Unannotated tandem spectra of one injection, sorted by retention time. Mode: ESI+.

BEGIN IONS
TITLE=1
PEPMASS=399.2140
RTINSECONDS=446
131.965 10
171.123 9
171.140 17
335.305 9
338.229 11
339.219 21
351.362 10
356.052 10
397.293 10
399.216 100
END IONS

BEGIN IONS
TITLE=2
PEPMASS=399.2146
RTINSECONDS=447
117.836 11
171.142 28
239.924 11
337.246 12
337.721 11
339.221 20
339.250 11
356.432 12
388.202 11
399.214 100
END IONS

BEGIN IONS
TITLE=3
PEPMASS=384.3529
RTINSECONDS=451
114.094 10
189.109 10
233.154 9
271.153 15
295.197 13
303.307 11
321.320 18
338.344 100
339.347 20
352.701 10
END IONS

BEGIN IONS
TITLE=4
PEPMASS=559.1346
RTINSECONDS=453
111.084 11
198.064 13
275.099 9
283.063 10
297.769 12
373.102 12
445.231 12
510.148 11
551.904 10
559.135 100
END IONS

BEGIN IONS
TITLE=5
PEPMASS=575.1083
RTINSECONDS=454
196.971 19
215.162 24
232.126 18
242.822 18
294.286 20
415.230 19
417.308 19
540.493 19
571.723 22
575.107 100
END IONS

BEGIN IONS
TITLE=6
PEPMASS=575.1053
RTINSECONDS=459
124.116 19
245.084 18
279.155 16
305.159 17
322.250 16
345.274 16
355.085 18
407.324 16
573.402 100
575.110 29
END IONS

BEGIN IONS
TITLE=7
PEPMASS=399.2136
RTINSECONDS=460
112.042 8
177.218 7
217.054 7
257.270 7
258.183 8
299.174 7
343.200 9
351.347 20
375.204 9
399.215 100
END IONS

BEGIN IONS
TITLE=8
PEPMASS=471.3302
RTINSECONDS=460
207.054 14
223.115 14
241.167 14
359.208 22
360.238 14
401.708 16
428.174 16
428.742 15
468.522 15
471.331 100
END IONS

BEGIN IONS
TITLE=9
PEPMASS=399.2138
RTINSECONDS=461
156.066 8
157.149 9
241.108 9
278.268 8
323.154 8
334.192 9
351.353 11
397.206 11
397.294 23
399.214 100
END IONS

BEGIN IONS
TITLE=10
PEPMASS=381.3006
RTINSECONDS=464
195.179 7
282.284 11
321.203 7
321.319 18
338.345 100
339.344 8
357.200 7
364.295 6
379.293 6
381.302 43
END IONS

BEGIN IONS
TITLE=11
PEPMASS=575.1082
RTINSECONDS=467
188.109 24
227.204 20
321.204 22
339.236 27
385.253 22
399.252 23
573.315 28
573.400 76
573.491 28
575.109 100
END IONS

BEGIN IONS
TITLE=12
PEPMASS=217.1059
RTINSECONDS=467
104.913 8
121.029 8
135.925 8
160.987 10
172.111 9
175.113 9
189.914 8
191.086 9
215.089 14
217.106 100
END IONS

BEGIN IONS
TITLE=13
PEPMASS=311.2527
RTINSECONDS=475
117.094 50
121.106 52
158.108 47
195.931 58
199.050 42
235.023 41
278.321 41
297.248 47
308.916 42
309.138 100
END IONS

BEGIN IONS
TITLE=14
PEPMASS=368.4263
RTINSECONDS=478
111.070 10
144.064 13
236.801 11
261.903 11
276.235 11
316.305 10
352.304 11
360.242 11
366.238 11
368.429 100
END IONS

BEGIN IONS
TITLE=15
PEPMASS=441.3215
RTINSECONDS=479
144.994 9
221.238 11
300.266 10
343.248 10
359.310 9
368.931 10
381.323 9
385.237 9
396.915 9
441.321 100
END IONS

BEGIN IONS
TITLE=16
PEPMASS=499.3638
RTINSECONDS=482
149.065 12
239.979 13
285.797 15
341.239 12
383.369 12
434.394 13
457.434 12
461.399 14
497.839 13
499.364 100
END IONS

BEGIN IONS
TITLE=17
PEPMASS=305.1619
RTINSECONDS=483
111.042 8
182.849 7
185.156 7
198.150 7
213.273 6
226.161 7
285.283 6
303.161 8
303.203 7
305.161 100
END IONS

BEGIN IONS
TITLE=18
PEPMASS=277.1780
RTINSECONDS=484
105.072 14
157.064 16
157.966 17
219.167 13
221.117 13
237.888 13
241.105 16
243.151 17
271.256 13
277.179 100
END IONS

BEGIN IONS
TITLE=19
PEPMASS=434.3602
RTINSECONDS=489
100.078 91
146.057 76
231.060 100
322.275 78
362.923 78
414.359 86
415.329 82
418.345 78
428.684 99
431.320 83
END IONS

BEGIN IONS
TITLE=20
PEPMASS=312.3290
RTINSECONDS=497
111.066 10
160.796 12
178.935 10
181.193 10
210.794 9
212.098 10
284.145 11
294.224 11
310.132 9
312.329 100
END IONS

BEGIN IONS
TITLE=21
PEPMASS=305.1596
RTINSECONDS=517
144.815 5
181.182 5
202.896 6
211.852 5
237.870 5
272.880 5
286.301 5
288.041 6
288.085 6
305.160 100
END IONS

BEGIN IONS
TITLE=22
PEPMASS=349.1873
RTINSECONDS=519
114.143 8
137.080 6
139.111 8
277.936 7
289.183 7
304.265 6
306.133 7
322.322 6
328.172 9
349.187 100
END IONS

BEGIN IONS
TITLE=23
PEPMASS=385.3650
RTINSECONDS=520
129.990 17
149.136 17
338.344 100
339.350 54
342.206 18
344.144 20
368.320 18
383.278 20
383.331 24
383.401 25
END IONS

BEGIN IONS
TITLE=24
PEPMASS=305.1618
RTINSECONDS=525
113.059 3
134.080 3
187.169 3
207.099 3
212.237 3
244.188 3
286.237 3
289.154 5
303.146 5
305.161 100
END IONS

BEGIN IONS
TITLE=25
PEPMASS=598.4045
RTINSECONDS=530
142.966 17
169.169 16
247.212 18
300.256 16
385.870 16
512.739 18
595.364 21
595.913 27
596.512 21
598.403 100
END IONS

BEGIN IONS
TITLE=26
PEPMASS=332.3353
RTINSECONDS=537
126.948 13
203.787 14
209.263 14
219.172 15
227.087 13
239.003 15
246.137 16
289.163 16
324.246 14
332.334 100
END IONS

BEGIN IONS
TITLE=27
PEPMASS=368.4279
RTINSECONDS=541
106.092 6
125.095 6
125.137 6
157.007 6
163.157 8
335.119 6
349.350 8
366.145 10
366.375 15
368.426 100
END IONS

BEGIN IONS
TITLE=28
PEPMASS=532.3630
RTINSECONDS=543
277.171 9
303.144 10
320.678 11
395.236 10
529.344 10
529.408 59
529.818 10
529.878 28
530.411 18
532.361 100
END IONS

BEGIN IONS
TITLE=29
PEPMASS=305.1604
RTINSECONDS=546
129.996 2
162.193 2
174.223 3
189.049 2
200.070 3
212.236 3
219.175 2
261.935 2
284.028 2
305.160 100
END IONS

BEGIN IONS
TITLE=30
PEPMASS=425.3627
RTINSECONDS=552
220.213 14
224.108 16
315.191 14
351.278 15
385.177 27
385.247 25
386.241 16
423.196 14
423.365 14
425.362 100
END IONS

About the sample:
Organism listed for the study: Homo sapiens
Mass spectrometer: maXis
Title: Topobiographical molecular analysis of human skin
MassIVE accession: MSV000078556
